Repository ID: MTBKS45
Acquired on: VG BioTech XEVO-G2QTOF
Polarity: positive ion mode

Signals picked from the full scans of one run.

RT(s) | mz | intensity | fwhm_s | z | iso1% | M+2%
701 | 71.087 | 4.1e2 | 1 | - | - | -
701 | 261.151 | 4.1e2 | 1 | - | - | -
701 | 150.028 | 5.4e2 | 2 | - | - | -
701 | 182.194 | 3.5e2 | 1 | - | - | -
701 | 414.268 | 4.6e2 | 2 | - | - | -
701 | 200.202 | 3.9e2 | 1 | - | - | -
701 | 803.536 | 3.4e2 | 1 | - | - | -
701 | 188.961 | 4.2e2 | 1 | - | - | -
702 | 207.163 | 5.8e2 | 1 | - | - | -
702 | 215.124 | 4.3e2 | 2 | - | - | -
702 | 158.096 | 4.5e2 | 1 | - | - | -
702 | 609.294 | 3.7e2 | 1 | - | - | -
702 | 215.128 | 4.6e2 | 1 | - | - | -
702 | 251.192 | 4.1e2 | 1 | - | - | -
703 | 188.958 | 7.5e2 | 4 | - | - | -
703 | 85.077 | 7.4e2 | 1 | - | - | -
703 | 413.265 | 7.0e2 | 2 | - | - | -
703 | 188.962 | 3.9e2 | 1 | - | - | -
703 | 129.056 | 3.8e2 | 2 | - | - | -
704 | 139.124 | 5.8e2 | 5 | - | - | -
704 | 251.187 | 5.8e2 | 4 | 1 | 21 | -
704 | 409.271 | 3.4e2 | 1 | - | - | -
704 | 338.343 | 5.1e2 | 5 | - | - | -
704 | 393.303 | 4.0e2 | 2 | - | - | -
704 | 207.161 | 6.8e2 | 3 | - | - | -
705 | 99.094 | 3.5e2 | 1 | - | - | -
705 | 279.095 | 7.6e2 | 2 | - | - | -
705 | 130.159 | 4.6e2 | 1 | - | - | -
705 | 215.125 | 4.2e2 | 2 | - | - | -
706 | 174.129 | 4.2e2 | 1 | - | - | -
706 | 171.150 | 7.1e2 | 5 | - | - | -
706 | 170.098 | 4.9e2 | 2 | - | - | -
706 | 88.077 | 4.9e2 | 1 | - | - | -
706 | 743.425 | 3.5e2 | 1 | - | - | -
706 | 703.409 | 4.3e2 | 1 | - | - | -
706 | 835.576 | 7.0e2 | 1 | - | - | -
706 | 759.418 | 6.2e2 | 1 | - | - | -
706 | 146.981 | 7.4e2 | 10 | - | - | -
706 | 848.592 | 6.4e2 | 1 | - | - | -
706 | 501.354 | 5.0e2 | 1 | - | - | -
706 | 787.468 | 4.0e2 | 2 | - | - | -
706 | 834.562 | 7.3e2 | 1 | - | - | -
706 | 686.442 | 5.0e2 | 1 | - | - | -
706 | 770.479 | 4.9e2 | 1 | - | - | -
706 | 719.375 | 4.0e2 | 1 | - | - | -
707 | 726.484 | 4.0e2 | 2 | 1 | 70 | -
707 | 541.385 | 3.9e2 | 1 | 1 | 55 | -
707 | 158.098 | 3.5e2 | 2 | - | - | -
707 | 645.398 | 3.8e2 | 1 | - | - | -
707 | 759.410 | 6.9e2 | 2 | - | - | -
707 | 808.538 | 4.1e2 | 1 | - | - | -
707 | 786.467 | 7.9e2 | 3 | - | - | -
707 | 501.362 | 5.7e2 | 2 | 1 | 28 | -
707 | 739.478 | 3.8e2 | 1 | - | - | -
707 | 743.438 | 5.6e2 | 3 | - | - | -
707 | 849.593 | 3.8e2 | 1 | - | - | -
707 | 726.476 | 6.2e2 | 1 | - | - | -
707 | 335.255 | 3.8e2 | 2 | - | - | -
707 | 778.552 | 4.6e2 | 1 | - | - | -
707 | 719.388 | 4.5e2 | 1 | - | - | -
707 | 767.520 | 4.8e2 | 1 | - | - | -
707 | 766.498 | 4.3e2 | 1 | 1 | 58 | 69
707 | 793.542 | 3.6e2 | 1 | - | - | -
708 | 720.425 | 4.2e2 | 1 | - | - | -
708 | 151.099 | 3.5e2 | 0 | - | - | -
708 | 149.024 | 3.5e2 | 1 | - | - | -
708 | 698.449 | 5.4e2 | 1 | - | - | -
708 | 251.188 | 5.2e2 | 2 | - | - | -
708 | 770.477 | 4.4e2 | 1 | - | - | -
708 | 102.092 | 4.1e2 | 4 | - | - | -
708 | 792.543 | 6.3e2 | 1 | - | - | -
708 | 567.441 | 3.4e2 | 1 | - | - | -
708 | 686.443 | 4.9e2 | 1 | - | - | -
708 | 273.170 | 7.2e2 | 2 | - | - | -
708 | 114.092 | 3.5e2 | 1 | - | - | -
708 | 382.316 | 3.6e2 | 1 | - | - | -
709 | 251.186 | 5.6e2 | 3 | - | - | -
709 | 171.150 | 5.1e2 | 1 | - | - | -
709 | 149.024 | 4.0e2 | 2 | - | - | -
709 | 608.296 | 7.2e2 | 3 | - | - | -
709 | 764.519 | 4.3e2 | 1 | - | - | -
709 | 85.077 | 7.1e2 | 1 | - | - | -
709 | 382.321 | 3.5e2 | 1 | - | - | -
709 | 188.959 | 5.4e2 | 4 | - | - | -
710 | 187.127 | 3.6e2 | 2 | - | - | -
710 | 102.092 | 4.0e2 | 3 | - | - | -
710 | 207.161 | 8.2e2 | 3 | - | - | -
710 | 170.095 | 3.6e2 | 1 | - | - | -
710 | 252.221 | 3.5e2 | 1 | - | - | -
710 | 151.097 | 3.5e2 | 1 | - | - | -
711 | 391.285 | 3.5e2 | 2 | - | - | -
711 | 182.192 | 5.1e2 | 1 | - | - | -
711 | 158.098 | 4.2e2 | 4 | - | - | -
711 | 174.127 | 3.6e2 | 3 | - | - | -
711 | 139.122 | 3.9e2 | 1 | - | - | -
711 | 149.932 | 5.7e2 | 4 | - | - | -
711 | 85.077 | 5.6e2 | 2 | - | - | -
711 | 170.098 | 4.8e2 | 3 | - | - | -
711 | 338.342 | 4.8e2 | 2 | - | - | -
711 | 215.125 | 4.5e2 | 3 | - | - | -
